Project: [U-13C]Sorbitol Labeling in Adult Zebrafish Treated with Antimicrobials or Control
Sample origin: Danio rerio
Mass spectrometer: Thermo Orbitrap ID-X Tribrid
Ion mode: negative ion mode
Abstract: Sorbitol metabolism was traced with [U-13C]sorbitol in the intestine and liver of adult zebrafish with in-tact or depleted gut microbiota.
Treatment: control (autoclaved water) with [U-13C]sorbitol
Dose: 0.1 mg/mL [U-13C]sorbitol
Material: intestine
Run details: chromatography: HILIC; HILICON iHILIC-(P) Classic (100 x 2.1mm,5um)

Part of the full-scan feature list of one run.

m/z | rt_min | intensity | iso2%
248.096 | 2.54 | 1.4e4 | -
293.176 | 2.55 | 2.2e4 | -
270.101 | 2.55 | 1.4e4 | -
157.050 | 2.55 | 1.2e4 | -
132.868 | 2.55 | 9.3e3 | -
300.192 | 2.55 | 5.0e3 | -
127.897 | 2.55 | 4.5e3 | -
453.177 | 2.55 | 4.4e3 | -
146.028 | 2.55 | 4.1e3 | -
404.337 | 2.55 | 4.0e3 | -
556.367 | 2.56 | 1.3e5 | 4
96.960 | 2.56 | 6.3e3 | -
357.214 | 2.56 | 5.5e3 | -
113.989 | 2.56 | 4.0e3 | -
311.092 | 2.56 | 3.9e3 | -
225.051 | 2.56 | 1.2e4 | -
357.101 | 2.56 | 5.5e3 | -
561.273 | 2.56 | 4.4e3 | -
129.056 | 2.57 | 1.0e5 | -
99.009 | 2.57 | 1.2e4 | -
233.012 | 2.57 | 5.2e3 | -
158.126 | 2.57 | 5.1e3 | -
513.289 | 2.57 | 3.7e3 | -
391.326 | 2.58 | 1.3e4 | -
160.044 | 2.58 | 1.2e4 | -
115.076 | 2.59 | 5.8e3 | -
116.935 | 2.59 | 4.8e3 | -
156.005 | 2.59 | 3.8e3 | -
221.066 | 2.60 | 7.2e3 | -
384.185 | 2.60 | 6.8e3 | -
116.072 | 2.61 | 5.6e3 | -
96.960 | 2.62 | 7.7e4 | -
125.900 | 2.62 | 7.7e3 | -
173.424 | 2.62 | 4.9e3 | -
112.017 | 2.62 | 4.3e3 | -
178.073 | 2.63 | 1.3e4 | -
193.023 | 2.63 | 6.4e3 | -
88.041 | 2.63 | 4.5e3 | -
532.315 | 2.64 | 5.0e3 | -
299.007 | 2.64 | 4.2e3 | -
178.075 | 2.65 | 4.4e3 | -
227.067 | 2.65 | 4.0e3 | -
112.017 | 2.65 | 3.8e3 | -
530.280 | 2.66 | 2.1e4 | -
204.981 | 2.66 | 5.4e3 | -
390.323 | 2.68 | 5.8e4 | -
215.051 | 2.68 | 4.7e3 | -
465.322 | 2.69 | 6.3e4 | 5
215.049 | 2.69 | 9.6e3 | -
247.112 | 2.70 | 6.3e3 | -
563.290 | 2.70 | 5.1e3 | -
355.140 | 2.71 | 1.3e4 | -
467.265 | 2.71 | 7.9e3 | -
463.306 | 2.71 | 4.8e3 | -
371.230 | 2.71 | 6.3e3 | -
122.033 | 2.72 | 5.3e4 | -
190.056 | 2.73 | 4.7e3 | -
134.866 | 2.73 | 4.6e3 | -
118.059 | 2.74 | 1.0e4 | -
117.058 | 2.75 | 1.1e4 | -
115.006 | 2.75 | 5.8e3 | -
141.021 | 2.75 | 4.7e3 | -
115.006 | 2.75 | 4.6e3 | -
117.058 | 2.75 | 4.2e3 | -
71.014 | 2.78 | 1.6e4 | -
234.082 | 2.78 | 5.3e3 | -
246.008 | 2.79 | 9.1e4 | 2
190.054 | 2.80 | 1.6e4 | -
133.050 | 2.80 | 1.5e4 | -
99.009 | 2.82 | 3.4e4 | -
263.013 | 2.82 | 7.4e3 | -
334.177 | 2.82 | 4.3e3 | -
224.059 | 2.82 | 4.0e3 | -
374.291 | 2.82 | 3.9e3 | -
316.285 | 2.83 | 4.3e3 | -
94.981 | 2.84 | 4.4e4 | -
101.024 | 2.84 | 2.1e4 | -
186.113 | 2.84 | 4.6e3 | -
146.028 | 2.84 | 4.2e3 | -
316.187 | 2.85 | 5.3e3 | -
155.005 | 2.85 | 3.9e3 | -
131.035 | 2.86 | 1.1e4 | -
261.134 | 2.86 | 7.4e3 | -
145.087 | 2.86 | 6.7e3 | -
158.082 | 2.86 | 5.2e3 | -
156.998 | 2.86 | 4.4e3 | -
352.262 | 2.87 | 4.6e3 | -
162.982 | 2.88 | 3.5e4 | -
187.024 | 2.88 | 6.8e3 | -
156.001 | 2.88 | 6.4e3 | -
341.084 | 2.89 | 5.4e3 | -
148.906 | 2.89 | 3.8e3 | -
73.030 | 2.90 | 4.3e4 | -
267.109 | 2.92 | 1.5e5 | -
498.326 | 2.92 | 1.5e5 | 3
99.009 | 2.92 | 2.4e4 | -
146.908 | 2.92 | 1.7e4 | -
227.997 | 2.92 | 7.4e3 | -
148.906 | 2.93 | 5.5e3 | -
227.999 | 2.93 | 5.3e3 | -
155.874 | 2.94 | 4.2e3 | -
268.031 | 2.94 | 3.8e3 | -
146.966 | 2.95 | 7.1e4 | -
159.066 | 2.95 | 1.1e4 | -
268.112 | 2.95 | 9.0e3 | -
182.989 | 2.97 | 1.1e5 | -
143.991 | 2.97 | 4.9e3 | -
89.024 | 2.98 | 6.5e4 | -
137.035 | 2.98 | 3.9e3 | -
300.193 | 2.99 | 1.1e4 | -
413.182 | 2.99 | 7.4e3 | -
101.061 | 2.99 | 6.1e3 | -
151.043 | 2.99 | 5.3e3 | -
280.086 | 3.00 | 7.3e3 | -
83.025 | 3.01 | 8.3e4 | -
146.028 | 3.01 | 1.8e4 | -
96.970 | 3.02 | 4.8e3 | -
286.041 | 3.02 | 4.3e3 | -
217.003 | 3.03 | 1.2e4 | -
116.929 | 3.03 | 7.1e3 | -
147.030 | 3.04 | 3.7e3 | -
281.060 | 3.05 | 7.7e3 | -
156.991 | 3.06 | 2.3e4 | -
357.080 | 3.06 | 1.6e4 | -
293.150 | 3.06 | 1.0e4 | -
133.992 | 3.06 | 9.2e3 | -
387.112 | 3.06 | 7.9e3 | -
318.149 | 3.06 | 7.1e3 | -
233.030 | 3.07 | 2.2e4 | -
249.055 | 3.08 | 1.4e4 | -
119.037 | 3.08 | 1.2e4 | -
141.020 | 3.08 | 6.6e3 | -
343.198 | 3.08 | 4.4e3 | -
297.076 | 3.09 | 2.8e4 | -
99.009 | 3.09 | 2.5e4 | -
237.091 | 3.09 | 9.7e3 | -
207.087 | 3.09 | 8.6e3 | -
357.214 | 3.10 | 1.8e4 | -
147.066 | 3.11 | 3.5e4 | -
188.035 | 3.11 | 7.4e3 | -
201.124 | 3.12 | 2.0e4 | -
146.028 | 3.14 | 1.1e5 | 3
177.023 | 3.14 | 3.2e4 | -
286.177 | 3.14 | 8.5e3 | -
268.101 | 3.15 | 2.2e4 | -
174.023 | 3.15 | 9.9e3 | -
173.045 | 3.16 | 3.6e3 | -
127.004 | 3.19 | 3.2e4 | -
248.975 | 3.19 | 6.0e3 | -
76.970 | 3.19 | 4.7e3 | -
136.991 | 3.19 | 4.3e3 | -
212.002 | 3.20 | 5.3e4 | -
145.011 | 3.20 | 3.9e3 | -
157.123 | 3.21 | 4.1e4 | -
98.061 | 3.21 | 1.2e4 | -
114.936 | 3.21 | 9.6e3 | -
404.102 | 3.21 | 6.3e3 | -
99.009 | 3.22 | 2.3e4 | -
155.005 | 3.22 | 4.0e3 | -
127.004 | 3.23 | 1.1e5 | -
142.051 | 3.23 | 4.2e4 | -
145.017 | 3.23 | 1.2e4 | -
145.016 | 3.23 | 8.1e3 | -
151.043 | 3.23 | 4.4e3 | -
319.030 | 3.23 | 3.7e3 | -
337.041 | 3.25 | 8.0e3 | -
127.004 | 3.26 | 1.2e5 | -
83.014 | 3.26 | 5.9e3 | -
116.929 | 3.26 | 4.0e3 | -
201.126 | 3.26 | 3.9e3 | -
291.035 | 3.27 | 4.7e3 | -
202.050 | 3.27 | 4.1e3 | -
330.088 | 3.28 | 5.6e3 | -
302.066 | 3.29 | 3.5e4 | -
231.136 | 3.29 | 3.9e3 | -
304.063 | 3.30 | 7.3e3 | -
243.011 | 3.30 | 4.3e3 | -
135.044 | 3.31 | 3.8e3 | -
327.108 | 3.31 | 3.6e3 | -
329.086 | 3.32 | 1.2e5 | 1
266.090 | 3.32 | 1.1e5 | -
114.936 | 3.32 | 1.0e4 | -
141.020 | 3.33 | 7.9e3 | -
312.095 | 3.33 | 6.0e3 | -
73.030 | 3.33 | 5.9e3 | -
119.947 | 3.34 | 4.2e3 | -
134.895 | 3.35 | 1.8e4 | -
166.018 | 3.35 | 6.4e3 | -
195.087 | 3.36 | 8.3e3 | -
135.066 | 3.36 | 6.0e3 | -
267.092 | 3.36 | 5.1e3 | -
265.119 | 3.36 | 4.6e3 | -
403.140 | 3.36 | 4.5e3 | -
197.042 | 3.37 | 8.8e3 | -
151.061 | 3.38 | 3.0e4 | -
99.009 | 3.38 | 2.4e4 | -
197.044 | 3.38 | 4.9e3 | -
136.891 | 3.38 | 4.9e3 | -
144.045 | 3.38 | 4.1e3 | -
94.981 | 3.39 | 5.2e4 | -
229.061 | 3.39 | 4.1e3 | -
101.025 | 3.41 | 3.6e3 | -
318.094 | 3.42 | 8.1e3 | -
110.976 | 3.43 | 7.6e4 | -
119.037 | 3.43 | 1.4e4 | -
315.119 | 3.43 | 1.1e4 | -
127.004 | 3.43 | 5.6e3 | -
142.998 | 3.43 | 4.1e3 | -
125.899 | 3.43 | 3.7e3 | -
161.045 | 3.44 | 1.0e4 | -
87.045 | 3.44 | 7.7e3 | -
112.052 | 3.45 | 6.5e4 | -
175.024 | 3.45 | 6.0e3 | -
173.010 | 3.45 | 4.1e3 | -
100.023 | 3.46 | 4.0e4 | -
83.025 | 3.46 | 4.9e3 | -
110.976 | 3.48 | 1.2e5 | -
294.084 | 3.49 | 1.9e4 | -
322.086 | 3.49 | 4.5e3 | -
235.108 | 3.49 | 4.1e3 | -
255.020 | 3.50 | 4.0e3 | -
99.009 | 3.51 | 2.8e4 | -
277.056 | 3.51 | 8.2e3 | -
231.135 | 3.51 | 8.2e3 | -
185.043 | 3.52 | 5.5e3 | -
147.030 | 3.52 | 5.1e3 | -
227.140 | 3.52 | 4.4e3 | -
295.067 | 3.52 | 4.3e3 | -
104.043 | 3.54 | 6.0e4 | -
103.044 | 3.54 | 6.3e3 | -
231.136 | 3.56 | 5.9e3 | -
114.936 | 3.57 | 8.1e3 | -
391.163 | 3.57 | 7.4e3 | -
119.037 | 3.58 | 1.1e4 | -
143.035 | 3.58 | 3.7e3 | -
73.030 | 3.60 | 7.0e4 | -
210.044 | 3.61 | 6.8e3 | -
347.110 | 3.61 | 6.3e3 | -
143.035 | 3.61 | 4.5e3 | -
145.015 | 3.63 | 6.9e3 | -
98.025 | 3.64 | 8.9e3 | -
347.073 | 3.64 | 6.0e3 | -
306.069 | 3.64 | 3.9e3 | -
487.132 | 3.67 | 4.6e3 | -
388.082 | 3.67 | 3.9e3 | -
110.025 | 3.68 | 3.6e3 | -
111.020 | 3.69 | 4.8e4 | -
267.044 | 3.69 | 2.8e4 | 4
114.936 | 3.69 | 9.7e3 | -
325.065 | 3.69 | 8.6e3 | -
289.067 | 3.69 | 4.7e3 | -
305.626 | 3.69 | 3.8e3 | -
304.087 | 3.70 | 2.4e4 | -
280.042 | 3.70 | 7.8e3 | -
243.069 | 3.70 | 6.8e3 | -
131.071 | 3.71 | 1.3e4 | -
248.004 | 3.71 | 5.0e3 | -
151.043 | 3.71 | 4.6e3 | -
308.064 | 3.71 | 4.2e3 | -
245.066 | 3.71 | 4.2e3 | -
110.025 | 3.72 | 5.7e3 | -
85.029 | 3.72 | 5.4e3 | -
164.057 | 3.72 | 4.5e3 | -
185.009 | 3.73 | 3.8e4 | -
122.025 | 3.73 | 9.8e3 | -
331.078 | 3.74 | 1.4e4 | -
99.009 | 3.75 | 2.1e4 | -
305.124 | 3.75 | 9.5e3 | -
85.030 | 3.75 | 4.1e3 | -
162.023 | 3.75 | 4.0e3 | -
305.126 | 3.76 | 8.9e3 | -
537.235 | 3.76 | 4.5e3 | -
251.078 | 3.77 | 2.0e4 | -
125.900 | 3.77 | 9.8e3 | -
261.025 | 3.77 | 4.6e3 | -
147.030 | 3.78 | 4.9e3 | -
169.011 | 3.80 | 4.2e3 | -
99.009 | 3.81 | 2.4e4 | -
114.936 | 3.81 | 9.2e3 | -
147.066 | 3.83 | 2.4e4 | -
157.050 | 3.83 | 4.2e3 | -
191.082 | 3.84 | 1.8e4 | -
99.009 | 3.85 | 2.7e4 | -
117.056 | 3.87 | 6.8e3 | -
92.025 | 3.87 | 5.4e3 | -
330.138 | 3.88 | 4.7e4 | 3
357.114 | 3.88 | 4.4e3 | -
173.082 | 3.89 | 1.9e4 | -
357.088 | 3.89 | 4.5e3 | -
359.107 | 3.90 | 8.8e3 | -
117.056 | 3.91 | 4.2e3 | -
195.033 | 3.92 | 8.2e4 | -
99.009 | 3.92 | 2.9e4 | -
224.971 | 3.92 | 1.0e4 | -
379.083 | 3.92 | 7.8e3 | -
243.011 | 3.92 | 4.8e3 | -
327.072 | 3.94 | 1.4e4 | -
205.098 | 3.94 | 8.6e3 | -
114.936 | 3.95 | 8.3e3 | -
389.091 | 3.95 | 6.8e3 | -
151.043 | 3.95 | 5.1e3 | -
171.114 | 3.96 | 2.2e4 | -
133.051 | 3.96 | 1.5e4 | -
147.030 | 3.96 | 4.8e3 | -
218.105 | 3.96 | 4.4e3 | -
162.982 | 3.97 | 2.9e4 | -
228.993 | 3.97 | 2.9e4 | -
87.045 | 3.97 | 7.2e3 | -
141.020 | 3.99 | 9.4e3 | -
132.868 | 3.99 | 6.8e3 | -
119.032 | 3.99 | 3.7e3 | -
131.035 | 4.00 | 1.3e4 | -
263.023 | 4.00 | 9.0e3 | -
193.072 | 4.01 | 3.2e4 | -
229.048 | 4.01 | 4.9e3 | -
71.014 | 4.02 | 1.7e4 | -
253.033 | 4.02 | 4.4e3 | -
99.009 | 4.03 | 4.2e4 | -
114.936 | 4.04 | 8.6e3 | -
147.030 | 4.04 | 5.4e3 | -
220.064 | 4.05 | 8.7e3 | -
134.866 | 4.06 | 4.1e3 | -
208.985 | 4.07 | 7.6e3 | -
147.030 | 4.07 | 4.7e3 | -
94.981 | 4.08 | 1.0e5 | -
235.118 | 4.08 | 4.5e3 | -
243.011 | 4.08 | 3.8e3 | -
76.970 | 4.09 | 8.3e3 | -
141.020 | 4.09 | 7.4e3 | -
99.009 | 4.10 | 4.9e4 | -
71.014 | 4.11 | 3.7e4 | -
139.038 | 4.11 | 1.1e4 | -
96.970 | 4.11 | 3.9e3 | -
135.031 | 4.12 | 6.7e3 | -
188.986 | 4.14 | 8.8e3 | -
142.998 | 4.14 | 5.1e3 | -
123.902 | 4.15 | 3.6e4 | -
111.009 | 4.15 | 1.8e4 | -
305.012 | 4.15 | 3.8e3 | -
226.012 | 4.15 | 3.8e3 | -
118.992 | 4.16 | 7.6e3 | -
163.061 | 4.16 | 5.5e3 | -
99.009 | 4.17 | 4.8e4 | -
125.900 | 4.18 | 9.8e3 | -
147.030 | 4.18 | 5.1e3 | -
143.035 | 4.19 | 5.8e3 | -
156.998 | 4.20 | 4.3e3 | -
201.124 | 4.21 | 1.2e4 | -
147.030 | 4.21 | 3.8e3 | -
254.022 | 4.22 | 5.6e3 | -
318.932 | 4.22 | 4.3e3 | -
126.905 | 4.23 | 2.1e4 | -
68.996 | 4.23 | 2.0e4 | -
251.103 | 4.24 | 5.7e3 | -
343.086 | 4.25 | 1.2e5 | 3
182.989 | 4.25 | 1.1e5 | -
259.129 | 4.25 | 6.0e3 | -
322.125 | 4.25 | 3.9e3 | -
258.044 | 4.26 | 1.0e5 | -
128.035 | 4.26 | 2.8e4 | 3
169.098 | 4.26 | 6.8e3 | -
288.156 | 4.27 | 4.4e3 | -
182.989 | 4.28 | 1.2e5 | -
120.038 | 4.28 | 2.2e4 | -
187.024 | 4.28 | 7.3e3 | -
147.946 | 4.28 | 4.9e3 | -
114.936 | 4.29 | 1.1e4 | -
116.072 | 4.30 | 9.6e3 | -
162.940 | 4.30 | 7.1e3 | -
111.009 | 4.31 | 7.4e3 | -
231.943 | 4.32 | 1.0e4 | -
237.008 | 4.32 | 5.0e3 | -
103.040 | 4.33 | 1.4e5 | -
124.984 | 4.33 | 6.5e4 | -
209.949 | 4.33 | 2.4e4 | 10
161.913 | 4.33 | 1.4e4 | -
253.031 | 4.33 | 1.2e4 | -
143.991 | 4.34 | 1.3e4 | -
273.076 | 4.34 | 5.2e3 | -
225.928 | 4.34 | 4.1e3 | -
200.052 | 4.36 | 8.7e3 | -
318.167 | 4.36 | 6.4e3 | -
132.012 | 4.37 | 4.8e4 | -
225.926 | 4.37 | 6.0e3 | -
173.010 | 4.37 | 3.8e3 | -
120.038 | 4.38 | 2.2e4 | -
328.122 | 4.38 | 1.2e4 | -
146.968 | 4.38 | 3.9e3 | -
254.008 | 4.41 | 4.4e3 | -
226.083 | 4.41 | 4.1e3 | -
166.018 | 4.42 | 1.2e4 | -
88.041 | 4.42 | 3.9e3 | -
254.024 | 4.43 | 6.0e3 | -
141.020 | 4.43 | 5.2e3 | -
304.097 | 4.43 | 4.1e3 | -
217.119 | 4.44 | 1.9e4 | -
147.066 | 4.44 | 1.2e4 | -
389.092 | 4.45 | 4.1e4 | -
221.030 | 4.45 | 7.3e3 | -
256.021 | 4.46 | 3.7e3 | -
